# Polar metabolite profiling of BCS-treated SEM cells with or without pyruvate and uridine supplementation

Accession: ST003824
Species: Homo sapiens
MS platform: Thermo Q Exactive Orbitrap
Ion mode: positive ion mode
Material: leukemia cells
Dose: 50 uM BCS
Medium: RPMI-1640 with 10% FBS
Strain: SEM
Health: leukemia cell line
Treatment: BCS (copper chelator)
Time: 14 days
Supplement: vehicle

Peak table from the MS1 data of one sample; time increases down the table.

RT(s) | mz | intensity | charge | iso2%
980 | 125.038 | 4.2e4 | - | -
983 | 233.967 | 5.1e4 | - | -
983 | 311.944 | 5.0e4 | - | -
989 | 176.103 | 2.0e5 | - | -
990 | 179.128 | 4.6e4 | - | -
1000 | 158.165 | 2.3e5 | - | -
1000 | 367.092 | 5.6e4 | - | -
1001 | 146.092 | 7.0e4 | - | -
1009 | 375.935 | 6.5e4 | - | -
1011 | 143.106 | 5.0e4 | - | -
1011 | 378.898 | 4.0e4 | - | -
1012 | 135.101 | 6.0e5 | - | -
1012 | 261.242 | 4.2e4 | - | -
1017 | 164.103 | 4.9e5 | 1 | 4
1020 | 710.214 | 5.6e4 | - | -
1020 | 452.879 | 5.0e4 | - | -
1022 | 274.994 | 5.0e4 | - | -
1039 | 198.001 | 6.1e4 | - | -
1042 | 351.936 | 8.0e4 | - | -
1048 | 297.959 | 6.4e4 | - | -
1048 | 273.960 | 5.0e4 | - | -
1053 | 161.050 | 6.5e4 | - | -
1054 | 374.901 | 1.4e5 | 1 | -
1054 | 438.839 | 4.0e4 | - | -
1056 | 197.017 | 7.7e4 | - | -
1058 | 143.039 | 1.5e5 | - | -
1059 | 199.169 | 1.5e5 | 1 | -
1059 | 304.247 | 9.7e4 | - | -
1059 | 296.925 | 9.2e4 | - | -
1059 | 177.054 | 6.9e4 | - | -
1059 | 362.896 | 4.4e4 | - | -
1061 | 186.944 | 1.1e5 | - | -
1061 | 152.128 | 7.8e4 | - | -
1061 | 218.948 | 5.5e4 | - | -
1061 | 219.174 | 4.4e4 | - | -
1065 | 159.149 | 5.7e4 | - | -
1070 | 149.059 | 1.7e5 | - | -
1070 | 250.891 | 8.5e4 | - | -
1070 | 73.065 | 8.2e4 | - | -
1070 | 140.126 | 4.9e4 | - | -
1071 | 374.855 | 8.2e4 | - | -
1071 | 151.111 | 8.1e4 | - | -
1071 | 709.928 | 7.0e4 | - | -
1071 | 434.332 | 6.3e4 | - | -
1071 | 328.010 | 6.2e4 | - | -
1071 | 71.085 | 5.8e4 | - | -
1071 | 71.084 | 4.2e4 | - | -
1073 | 107.070 | 6.3e4 | - | -
1074 | 128.914 | 5.3e5 | - | -
1074 | 84.963 | 2.6e5 | - | -
1074 | 205.086 | 1.8e5 | - | -
1074 | 292.907 | 1.2e5 | - | -
1074 | 147.168 | 1.1e5 | - | -
1074 | 181.122 | 7.7e4 | - | -
1076 | 292.875 | 4.0e5 | - | -
1076 | 234.076 | 2.0e5 | - | -
1076 | 484.894 | 1.5e5 | - | -
1076 | 294.872 | 1.3e5 | - | -
1076 | 898.250 | 1.1e5 | - | -
1076 | 75.100 | 1.1e5 | - | -
1076 | 80.084 | 9.1e4 | - | -
1077 | 128.945 | 4.3e5 | - | -
1077 | 128.962 | 3.1e5 | - | -
1077 | 70.753 | 1.7e5 | - | -
1077 | 770.304 | 1.4e5 | - | -
1077 | 298.921 | 1.3e5 | - | -
1077 | 890.702 | 1.2e5 | - | -
1077 | 77.640 | 1.2e5 | - | -
1077 | 330.007 | 1.0e5 | - | -
1079 | 625.796 | 4.1e5 | - | -
1079 | 128.942 | 2.6e5 | - | -
1079 | 781.295 | 2.5e5 | 2 | -
1079 | 297.920 | 2.5e5 | - | -
1079 | 226.904 | 1.9e5 | - | -
1079 | 845.768 | 1.8e5 | - | -
1079 | 532.832 | 1.6e5 | - | -
1079 | 766.733 | 1.6e5 | - | -
1079 | 106.971 | 9.8e4 | - | -
1080 | 972.712 | 4.1e5 | - | -
1080 | 876.268 | 2.8e5 | - | -
1080 | 422.883 | 2.6e5 | - | -
1080 | 688.295 | 2.5e5 | - | -
1080 | 332.867 | 2.4e5 | - | -
1080 | 250.948 | 2.4e5 | - | -
1080 | 708.305 | 2.3e5 | - | -
1080 | 730.289 | 2.2e5 | - | -
1080 | 823.288 | 2.2e5 | - | -
1080 | 438.877 | 2.1e5 | - | -
1080 | 647.778 | 2.1e5 | - | -
1080 | 462.876 | 2.0e5 | - | -
1080 | 844.714 | 1.9e5 | - | -
1080 | 933.700 | 1.8e5 | - | -
1080 | 441.295 | 1.7e5 | - | -
1080 | 75.200 | 1.5e5 | - | -
1080 | 273.167 | 1.5e5 | - | -
1080 | 252.997 | 7.7e4 | - | -
1082 | 948.756 | 5.8e5 | - | -
1082 | 128.961 | 4.9e5 | - | -
1082 | 128.944 | 4.5e5 | - | -
1082 | 128.991 | 4.0e5 | - | -
1082 | 340.858 | 3.7e5 | - | -
1082 | 758.811 | 3.5e5 | - | -
1082 | 465.883 | 3.1e5 | - | -
1082 | 834.281 | 3.1e5 | - | -
1082 | 559.852 | 2.4e5 | - | -
1082 | 398.838 | 2.2e5 | - | -
1082 | 803.278 | 2.2e5 | - | -
1082 | 331.001 | 2.1e5 | - | -
1082 | 761.285 | 2.1e5 | 2 | -
1082 | 466.884 | 1.9e5 | - | -
1082 | 930.723 | 1.7e5 | - | -
1082 | 719.798 | 1.7e5 | - | -
1082 | 540.348 | 1.7e5 | - | -
1082 | 478.870 | 1.6e5 | - | -
1082 | 699.286 | 1.5e5 | - | -
1082 | 80.085 | 1.5e5 | - | -
1082 | 73.195 | 1.3e5 | - | -
1082 | 236.932 | 1.1e5 | - | -
1082 | 72.757 | 9.8e4 | - | -
1082 | 100.751 | 9.8e4 | - | -
1082 | 84.531 | 7.8e4 | - | -
1083 | 610.859 | 5.4e5 | - | -
1083 | 793.757 | 4.4e5 | - | -
1083 | 937.771 | 4.3e5 | - | -
1083 | 509.848 | 4.1e5 | - | -
1083 | 815.740 | 3.8e5 | - | -
1083 | 170.950 | 3.3e5 | - | -
1083 | 213.146 | 2.7e5 | - | -
1083 | 943.680 | 2.7e5 | - | -
1083 | 171.099 | 2.6e5 | - | -
1083 | 435.853 | 2.6e5 | - | -
1083 | 750.294 | 2.5e5 | - | -
1083 | 302.904 | 2.4e5 | - | -
1083 | 582.336 | 2.4e5 | - | -
1083 | 921.706 | 2.3e5 | - | -
1083 | 70.753 | 2.2e5 | - | -
1083 | 926.780 | 2.2e5 | - | -
1083 | 372.906 | 2.0e5 | - | -
1083 | 447.345 | 1.9e5 | - | -
1083 | 712.251 | 1.6e5 | 2 | -
1083 | 266.943 | 1.6e5 | - | -
1083 | 102.974 | 1.6e5 | - | -
1083 | 604.320 | 1.5e5 | - | -
1083 | 644.335 | 1.5e5 | - | -
1083 | 202.921 | 1.5e5 | - | -
1083 | 212.032 | 1.4e5 | - | -
1083 | 562.326 | 1.4e5 | - | -
1083 | 425.285 | 1.4e5 | - | -
1083 | 142.966 | 1.2e5 | - | -
1083 | 381.901 | 1.2e5 | - | -
1083 | 160.180 | 1.1e5 | - | -
1083 | 213.109 | 1.0e5 | - | -
1085 | 853.784 | 6.0e5 | 1 | -
1085 | 897.750 | 5.9e5 | - | -
1085 | 895.777 | 5.7e5 | - | -
1085 | 976.659 | 4.7e5 | - | -
1085 | 981.731 | 4.7e5 | - | -
1085 | 784.729 | 4.6e5 | - | -
1085 | 824.760 | 4.6e5 | - | -
1085 | 970.738 | 4.5e5 | - | -
1085 | 709.777 | 4.4e5 | - | -
1085 | 316.919 | 4.3e5 | - | -
1085 | 674.830 | 3.8e5 | - | -
1085 | 835.751 | 3.7e5 | - | -
1085 | 84.963 | 3.4e5 | - | -
1085 | 572.848 | 3.3e5 | - | -
1085 | 497.854 | 3.2e5 | - | -
1085 | 413.264 | 3.1e5 | - | -
1085 | 356.912 | 3.1e5 | - | -
1085 | 778.820 | 2.9e5 | - | -
1085 | 739.308 | 2.7e5 | 2 | -
1085 | 994.696 | 2.6e5 | - | -
1085 | 907.270 | 2.5e5 | 2 | -
1085 | 919.733 | 2.5e5 | - | -
1085 | 332.914 | 2.4e5 | - | -
1085 | 606.292 | 2.3e5 | - | -
1085 | 940.245 | 2.2e5 | - | -
1085 | 677.304 | 2.2e5 | - | -
1085 | 949.257 | 2.2e5 | - | -
1085 | 141.138 | 2.1e5 | - | -
1085 | 971.242 | 2.1e5 | - | -
1085 | 149.117 | 1.9e5 | - | -
1085 | 75.200 | 1.8e5 | - | -
1085 | 72.758 | 1.8e5 | - | -
1085 | 635.316 | 1.7e5 | 2 | -
1085 | 686.323 | 1.6e5 | - | -
1085 | 438.831 | 1.4e5 | - | -
1085 | 84.970 | 1.3e5 | - | -
1085 | 983.704 | 1.3e5 | - | -
1085 | 342.895 | 1.2e5 | - | -
1085 | 89.416 | 1.1e5 | - | -
1085 | 85.219 | 9.5e4 | - | -
1085 | 84.969 | 7.8e4 | - | -
1086 | 157.083 | 6.1e5 | - | -
1086 | 358.916 | 5.1e5 | - | -
1086 | 751.765 | 4.8e5 | - | -
1086 | 888.734 | 4.2e5 | 1 | -
1086 | 762.756 | 4.1e5 | - | -
1086 | 908.741 | 4.1e5 | - | -
1086 | 398.882 | 4.0e5 | - | -
1086 | 528.853 | 3.4e5 | - | -
1086 | 659.272 | 2.8e5 | - | -
1086 | 795.731 | 2.6e5 | - | -
1086 | 73.196 | 2.4e5 | - | -
1086 | 753.736 | 2.4e5 | - | -
1086 | 901.693 | 2.3e5 | - | -
1086 | 239.088 | 2.3e5 | - | -
1086 | 842.791 | 2.2e5 | - | -
1086 | 626.284 | 2.2e5 | - | -
1086 | 593.328 | 2.2e5 | - | -
1086 | 248.930 | 2.0e5 | - | -
1086 | 646.308 | 1.9e5 | - | -
1086 | 77.642 | 1.9e5 | - | -
1086 | 772.277 | 1.7e5 | - | -
1086 | 215.125 | 1.7e5 | - | -
1086 | 286.927 | 1.7e5 | - | -
1086 | 700.789 | 1.7e5 | - | -
1086 | 896.278 | 1.7e5 | - | -
1086 | 825.261 | 1.4e5 | - | -
1086 | 783.267 | 1.4e5 | - | -
1086 | 82.089 | 9.3e4 | - | -
1086 | 82.527 | 8.1e4 | - | -
1088 | 572.802 | 6.0e5 | - | -
1088 | 601.845 | 5.4e5 | - | -
1088 | 526.830 | 4.2e5 | - | -
1088 | 979.758 | 3.6e5 | - | -
1088 | 689.767 | 3.5e5 | - | -
1088 | 960.249 | 3.0e5 | - | -
1088 | 837.713 | 2.6e5 | - | -
1088 | 510.849 | 2.5e5 | - | -
1088 | 792.287 | 2.3e5 | - | -
1088 | 168.938 | 2.3e5 | - | -
1088 | 169.980 | 2.0e5 | - | -
1088 | 866.715 | 2.0e5 | - | -
1088 | 814.270 | 2.0e5 | - | -
1088 | 899.722 | 2.0e5 | - | -
1088 | 817.713 | 1.9e5 | - | -
1088 | 918.260 | 1.9e5 | 2 | -
1088 | 590.853 | 1.8e5 | - | -
1088 | 960.751 | 1.7e5 | - | -
1088 | 500.328 | 1.6e5 | - | -
1088 | 929.254 | 1.6e5 | - | -
1088 | 274.788 | 1.6e5 | - | -
1088 | 316.905 | 1.4e5 | - | -
1088 | 100.112 | 1.3e5 | - | -
1088 | 308.884 | 1.3e5 | - | -
1088 | 86.974 | 1.1e5 | - | -
1089 | 886.758 | 6.1e5 | - | -
1089 | 571.847 | 3.9e5 | - | -
1089 | 466.854 | 3.7e5 | - | -
1089 | 877.739 | 3.4e5 | - | -
1089 | 961.720 | 3.0e5 | - | -
1089 | 666.317 | 2.9e5 | - | -
1089 | 477.844 | 2.9e5 | - | -
1089 | 128.963 | 2.7e5 | - | -
1089 | 941.710 | 2.6e5 | - | -
1089 | 173.078 | 2.5e5 | - | -
1089 | 70.754 | 2.3e5 | - | -
1089 | 719.297 | 2.3e5 | - | -
1089 | 823.789 | 2.1e5 | - | -
1089 | 722.774 | 1.9e5 | - | -
1089 | 812.297 | 1.6e5 | - | -
1089 | 115.123 | 1.5e5 | - | -
1089 | 301.139 | 1.5e5 | - | -
1089 | 856.258 | 1.4e5 | - | -
1089 | 70.315 | 1.3e5 | - | -
1089 | 613.334 | 1.3e5 | - | -
1089 | 304.247 | 1.3e5 | - | -
1089 | 104.008 | 1.3e5 | - | -
1089 | 274.885 | 1.2e5 | - | -
1090 | 699.789 | 3.6e5 | - | -
1090 | 773.747 | 3.1e5 | - | -
1090 | 845.266 | 2.7e5 | - | -
1090 | 168.953 | 2.2e5 | - | -
1090 | 488.868 | 2.0e5 | - | -
1090 | 128.965 | 2.0e5 | - | -
1090 | 668.290 | 1.9e5 | - | -
1090 | 624.324 | 1.7e5 | 2 | -
1090 | 235.012 | 1.7e5 | - | -
1090 | 408.867 | 1.5e5 | - | -
1090 | 400.900 | 1.5e5 | - | -
1090 | 728.315 | 1.4e5 | - | -
1090 | 130.086 | 8.9e4 | - | -
1092 | 169.949 | 4.4e5 | - | -
1092 | 865.276 | 3.3e5 | - | -
1092 | 234.933 | 3.0e5 | - | -
1092 | 655.326 | 2.6e5 | - | -
1092 | 697.314 | 2.3e5 | 2 | -
1092 | 442.898 | 2.1e5 | - | -
1092 | 679.265 | 2.0e5 | - | -
1092 | 542.321 | 1.7e5 | - | -
1092 | 317.914 | 1.6e5 | - | -
1092 | 806.722 | 1.3e5 | - | -
1092 | 192.138 | 1.2e5 | - | -
1092 | 536.165 | 1.1e5 | - | -
1092 | 484.842 | 1.0e5 | - | -
1093 | 136.112 | 9.0e4 | - | -
1095 | 84.963 | 2.5e5 | - | -
1095 | 331.207 | 1.6e5 | - | -
1095 | 268.893 | 1.1e5 | - | -
1095 | 158.165 | 1.0e5 | - | -
1095 | 144.138 | 8.3e4 | - | -
1096 | 128.970 | 1.5e5 | - | -
1096 | 157.133 | 1.2e5 | - | -
1096 | 610.177 | 1.1e5 | - | -
1096 | 125.071 | 9.2e4 | - | -
1096 | 79.021 | 8.8e4 | - | -
1096 | 418.869 | 7.4e4 | - | -
1096 | 112.112 | 6.7e4 | - | -
1098 | 101.059 | 1.2e5 | - | -
1098 | 378.877 | 1.0e5 | - | -
1098 | 178.122 | 9.4e4 | - | -
1098 | 89.107 | 8.4e4 | - | -
1098 | 233.174 | 8.2e4 | - | -
1098 | 330.007 | 8.0e4 | - | -
1098 | 98.984 | 8.0e4 | - | -
1098 | 537.165 | 7.3e4 | - | -
1098 | 223.063 | 6.9e4 | - | -
1099 | 128.993 | 2.6e5 | - | -
1099 | 180.964 | 2.3e5 | - | -
1099 | 484.893 | 1.2e5 | - | -
1101 | 292.907 | 1.2e5 | - | -
1101 | 121.086 | 9.2e4 | - | -
1101 | 202.180 | 7.2e4 | - | -
1101 | 162.953 | 7.2e4 | - | -
1101 | 228.232 | 6.9e4 | - | -
1101 | 128.981 | 5.2e4 | - | -
1101 | 247.166 | 4.8e4 | - | -
1102 | 163.075 | 1.8e5 | - | -
1102 | 146.980 | 1.5e5 | - | -
1102 | 119.089 | 9.6e4 | - | -
1102 | 160.181 | 7.9e4 | - | -
1102 | 398.870 | 6.3e4 | - | -
1102 | 378.903 | 6.1e4 | - | -
1102 | 136.950 | 5.6e4 | - | -
1102 | 123.080 | 5.3e4 | - | -
1102 | 673.799 | 5.1e4 | - | -
1104 | 140.971 | 2.6e5 | - | -
1104 | 674.740 | 1.4e5 | - | -
1104 | 186.944 | 1.2e5 | - | -
1104 | 436.838 | 1.1e5 | - | -
1104 | 83.060 | 8.2e4 | - | -
1104 | 820.725 | 4.8e4 | - | -
1104 | 138.091 | 4.8e4 | - | -
1104 | 666.758 | 4.7e4 | - | -
1104 | 464.816 | 4.0e4 | - | -
1105 | 144.982 | 4.4e5 | - | -
1105 | 502.811 | 3.8e5 | - | -
1105 | 568.781 | 3.5e5 | - | -
1105 | 440.836 | 2.2e5 | - | -
1105 | 502.837 | 1.8e5 | - | -
1105 | 546.803 | 1.6e5 | - | -
1105 | 608.775 | 1.5e5 | - | -
1105 | 630.779 | 1.4e5 | - | -
1105 | 692.777 | 7.7e4 | - | -
1105 | 798.742 | 6.3e4 | - | -
1105 | 838.756 | 5.4e4 | - | -
1107 | 462.819 | 5.9e5 | - | -
1107 | 334.873 | 5.4e5 | - | -
1107 | 418.854 | 3.0e5 | - | -
1107 | 480.855 | 2.1e5 | - | -
1107 | 268.902 | 1.8e5 | - | -
1107 | 524.819 | 1.6e5 | - | -
1107 | 330.875 | 1.5e5 | - | -
1107 | 608.800 | 1.2e5 | - | -
1107 | 652.762 | 1.1e5 | - | -
1107 | 670.799 | 1.1e5 | - | -
1107 | 586.818 | 1.1e5 | - | -
1107 | 542.857 | 1.0e5 | - | -
1107 | 714.761 | 9.8e4 | - | -
1107 | 648.817 | 8.0e4 | - | -
1107 | 358.851 | 7.4e4 | - | -
1107 | 736.743 | 6.7e4 | - | -
1107 | 144.919 | 5.9e4 | - | -
1107 | 116.070 | 5.1e4 | - | -
1107 | 235.153 | 5.0e4 | - | -
1107 | 142.086 | 4.5e4 | - | -
1108 | 224.912 | 3.3e5 | - | -
1108 | 312.891 | 2.7e5 | - | -
1108 | 584.756 | 1.7e5 | - | -
1108 | 518.785 | 1.6e5 | - | -
1108 | 186.918 | 1.4e5 | - | -
1108 | 228.909 | 1.4e5 | - | -
1108 | 144.933 | 1.1e5 | - | -
1108 | 144.932 | 1.0e5 | - | -
1108 | 540.793 | 7.6e4 | - | -
1108 | 690.715 | 6.5e4 | - | -
1108 | 602.793 | 6.1e4 | - | -
1108 | 686.770 | 5.5e4 | - | -
1108 | 174.204 | 4.9e4 | - | -
1110 | 372.828 | 5.8e5 | - | -
1110 | 412.820 | 4.1e5 | - | -
1110 | 478.792 | 3.2e5 | - | -
1110 | 350.846 | 2.3e5 | - | -
1110 | 456.811 | 1.4e5 | - | -
1110 | 434.828 | 1.2e5 | - | -
1110 | 240.886 | 9.9e4 | - | -
1110 | 374.826 | 9.8e4 | - | -
1110 | 496.829 | 9.3e4 | - | -
1110 | 562.773 | 7.8e4 | - | -
